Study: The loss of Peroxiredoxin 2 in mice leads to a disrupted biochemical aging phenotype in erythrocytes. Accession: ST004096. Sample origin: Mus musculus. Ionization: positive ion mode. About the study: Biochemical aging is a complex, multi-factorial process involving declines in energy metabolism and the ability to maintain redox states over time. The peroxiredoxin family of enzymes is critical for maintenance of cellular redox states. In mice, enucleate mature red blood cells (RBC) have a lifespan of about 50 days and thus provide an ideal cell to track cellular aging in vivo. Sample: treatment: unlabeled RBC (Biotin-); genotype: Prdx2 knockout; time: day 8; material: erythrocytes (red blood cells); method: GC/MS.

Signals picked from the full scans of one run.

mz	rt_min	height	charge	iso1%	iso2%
261.2	9.35	3.5e5	1	22	-
73.0	9.36	4.6e6	1	9	14
57.1	9.36	1.0e6	1	8	7
221.3	9.36	3.2e5	-	-	-
147.1	9.42	6.4e5	1	20	11
230.2	9.42	4.2e5	-	-	-
128.1	9.42	3.9e5	-	-	-
155.3	9.42	3.4e5	-	-	-
362.3	9.42	3.1e5	1	28	-
73.0	9.42	2.8e6	-	-	-
84.1	9.42	2.8e6	1	9	2
156.2	9.42	1.8e6	1	20	5
74.1	9.42	6.0e5	-	-	-
102.1	9.42	5.5e5	-	-	-
75.1	9.42	3.6e5	-	-	-
227.2	9.56	1.9e6	1	22	12
147.1	9.56	1.5e6	1	19	11
203.2	9.56	9.2e5	-	-	-
317.2	9.56	4.1e5	-	-	-
128.1	9.56	4.0e5	-	-	-
73.0	9.57	3.0e6	1	11	13
71.1	9.72	4.6e5	-	-	-
269.4	9.72	3.4e5	-	-	-
73.0	9.72	1.7e7	1	10	-
74.9	9.72	1.5e7	1	6	3
117.0	9.72	1.2e7	1	9	5
271.3	9.72	1.0e7	1	22	6
129.0	9.72	5.0e6	-	-	-
132.1	9.72	3.3e6	1	17	5
55.1	9.72	3.1e6	-	-	-
145.1	9.72	2.8e6	1	9	-
131.1	9.72	2.4e6	-	-	-
116.1	9.72	1.9e6	-	-	-
72.0	9.72	1.7e6	-	-	-
69.1	9.72	1.1e6	-	-	-
270.4	9.72	1.0e6	-	-	-
130.1	9.72	9.7e5	-	-	-
57.1	9.72	7.0e5	-	-	-
227.2	9.72	5.9e5	1	21	17
56.2	9.72	5.2e5	-	-	-
61.1	9.72	5.2e5	-	-	-
95.1	9.72	5.0e5	-	-	-
83.1	9.72	4.6e5	-	-	-
201.2	9.72	4.5e5	1	17	7
67.1	9.72	4.4e5	-	-	-
81.1	9.72	4.3e5	-	-	-
98.1	9.72	3.9e5	-	-	-
143.1	9.72	3.8e5	-	-	-
58.1	9.72	3.6e5	-	-	-
185.2	9.72	3.6e5	-	-	-
97.1	9.72	3.5e5	-	-	-
115.1	9.72	3.3e5	-	-	-
59.1	9.72	3.1e5	-	-	-
357.2	9.74	8.4e5	1	21	9
299.2	9.75	1.3e6	1	23	13
147.1	9.75	5.8e5	1	17	14
253.1	9.83	7.1e5	1	25	17
156.1	9.84	7.5e5	1	14	19
155.2	9.84	3.6e5	-	-	-
73.0	9.85	1.1e6	-	-	-
75.0	9.85	3.9e5	-	-	-
299.1	10.03	8.0e5	-	-	-
146.2	10.03	5.0e5	-	-	-
357.2	10.03	3.8e5	1	29	15
73.0	10.03	2.2e7	1	9	10
218.1	10.03	2.2e7	1	19	8
226.1	10.03	1.0e7	1	23	-
228.1	10.03	3.6e6	1	18	4
100.1	10.03	2.3e6	-	-	-
217.2	10.03	1.6e6	-	-	-
300.2	10.03	1.1e6	-	-	-
125.0	10.03	8.8e5	-	-	-
59.1	10.03	7.0e5	-	-	-
133.1	10.03	5.4e5	-	-	-
132.1	10.03	4.9e5	-	-	-
302.2	10.03	4.6e5	-	-	-
211.1	10.03	4.6e5	-	-	-
101.1	10.03	4.5e5	-	-	-
301.2	10.03	3.9e5	-	-	-
103.1	10.03	3.8e5	-	-	-
147.1	10.04	3.7e6	1	19	8
72.1	10.04	1.8e6	-	-	-
225.2	10.04	1.3e6	-	-	-
131.1	10.04	4.3e5	-	-	-
224.2	10.04	4.2e5	-	-	-
130.2	10.04	4.2e5	-	-	-
203.3	10.04	3.1e5	1	24	16
257.2	10.11	5.2e5	1	27	9
73.0	10.12	1.5e6	1	13	-
142.1	10.12	6.6e5	1	18	-
174.1	10.12	3.6e5	-	-	-
157.2	10.17	3.7e5	1	15	4
73.0	10.33	4.6e5	-	-	-
73.1	10.52	1.7e6	1	9	-
92.1	10.61	3.6e6	1	8	1
91.1	10.61	2.9e6	-	-	-
133.1	10.61	4.9e5	-	-	-
57.1	10.61	4.9e5	1	8	-
246.3	10.61	4.7e5	-	-	-
105.1	10.61	4.4e5	1	3	-
154.2	10.72	3.2e5	-	-	-
73.0	10.74	4.1e6	1	9	12
174.1	10.74	2.8e6	1	17	8
317.3	10.74	1.8e6	1	31	15
156.1	10.74	1.1e6	1	16	6
128.1	10.74	9.2e5	-	-	-
230.0	10.74	6.1e5	-	-	-
147.1	10.74	6.1e5	-	-	-
173.2	10.74	5.3e5	-	-	-
316.5	10.74	3.6e5	-	-	-
100.1	10.74	3.2e5	-	-	-
147.1	11.27	3.1e5	-	-	-
73.0	11.36	3.4e6	-	-	-
313.3	11.36	2.0e6	1	25	6
117.1	11.36	1.9e6	1	11	4
75.0	11.36	1.7e6	1	11	9
129.0	11.36	1.1e6	-	-	-
132.0	11.36	8.4e5	-	-	-
145.1	11.36	6.2e5	1	16	-
74.1	11.36	5.0e5	-	-	-
131.1	11.36	4.1e5	-	-	-
116.2	11.36	3.7e5	-	-	-
55.1	11.36	4.5e5	-	-	-
73.1	11.54	8.1e5	-	-	-
217.2	11.54	4.2e5	1	19	13
305.3	11.54	3.6e5	-	-	-
147.1	11.54	4.9e5	-	-	-
92.1	11.62	4.8e6	1	9	3
274.3	11.62	1.0e6	1	17	1
57.1	11.62	5.9e5	1	8	-
55.2	11.62	3.7e5	-	-	-
91.1	11.62	3.6e6	-	-	-
133.2	11.62	4.9e5	-	-	-
90.3	11.62	3.5e5	-	-	-
105.1	11.62	3.5e5	-	-	-
73.0	11.93	1.9e6	1	12	-
299.1	11.93	1.7e6	1	25	10
211.1	11.93	6.0e5	1	21	11
297.1	11.93	5.4e5	1	30	-
315.2	11.93	3.7e5	1	24	12
73.0	12.01	9.5e5	-	-	-
147.1	12.01	5.0e5	1	17	11
117.1	12.06	5.2e5	-	-	-
75.0	12.06	7.1e5	1	11	-
129.0	12.06	5.0e5	1	15	18
339.3	12.06	3.6e5	1	16	-
73.0	12.15	1.9e6	1	11	-
117.0	12.15	1.4e6	1	9	6
75.0	12.15	1.2e6	1	9	-
341.3	12.15	8.7e5	1	21	11
129.0	12.15	6.5e5	1	16	-
132.1	12.15	4.8e5	-	-	-
145.1	12.15	3.9e5	1	14	-
131.1	12.15	3.2e5	-	-	-
55.1	12.15	3.1e5	-	-	-
302.4	12.41	8.5e5	1	15	5
133.1	12.41	3.3e5	-	-	-
92.1	12.41	4.4e6	1	9	2
91.1	12.41	3.0e6	-	-	-
57.2	12.41	5.7e5	1	6	7
55.1	12.41	3.9e5	-	-	-
75.1	12.59	6.0e5	1	11	25
79.1	12.59	3.7e5	-	-	-
330.2	13.06	6.5e5	-	-	-
133.1	13.06	4.1e5	-	-	-
90.2	13.06	3.8e5	-	-	-
104.1	13.06	3.4e5	-	-	-
92.1	13.07	4.5e6	1	9	4
91.1	13.07	3.1e6	-	-	-
57.1	13.07	6.8e5	1	5	-
55.1	13.07	4.4e5	-	-	-
105.1	13.07	3.2e5	-	-	-
330.5	13.07	3.2e5	-	-	-
73.0	13.37	1.8e6	1	11	-
147.1	13.37	3.8e5	-	-	-
206.5	13.45	3.2e5	-	-	-
464.5	14.71	4.0e5	1	39	-
71.9	14.71	3.7e5	-	-	-
131.1	14.71	5.3e6	-	-	-
333.4	14.71	2.4e6	-	-	-
374.4	14.71	2.1e6	1	32	4
359.4	14.71	1.9e6	1	25	-
76.1	14.71	1.4e6	-	-	-
125.1	14.71	1.4e6	-	-	-
151.2	14.71	1.3e6	-	-	-
373.5	14.71	1.2e6	-	-	-
261.3	14.71	1.1e6	1	19	-
165.2	14.71	9.8e5	-	-	-
150.2	14.71	9.6e5	-	-	-
334.4	14.71	9.1e5	1	13	4
113.1	14.71	9.0e5	-	-	-
332.4	14.71	9.0e5	-	-	-
166.2	14.71	8.7e5	-	-	-
164.2	14.71	8.6e5	-	-	-
124.2	14.71	8.4e5	-	-	-
136.2	14.71	7.5e5	-	-	-
126.2	14.71	6.5e5	-	-	-
152.2	14.71	6.5e5	-	-	-
139.2	14.71	6.3e5	-	-	-
221.3	14.71	6.0e5	-	-	-
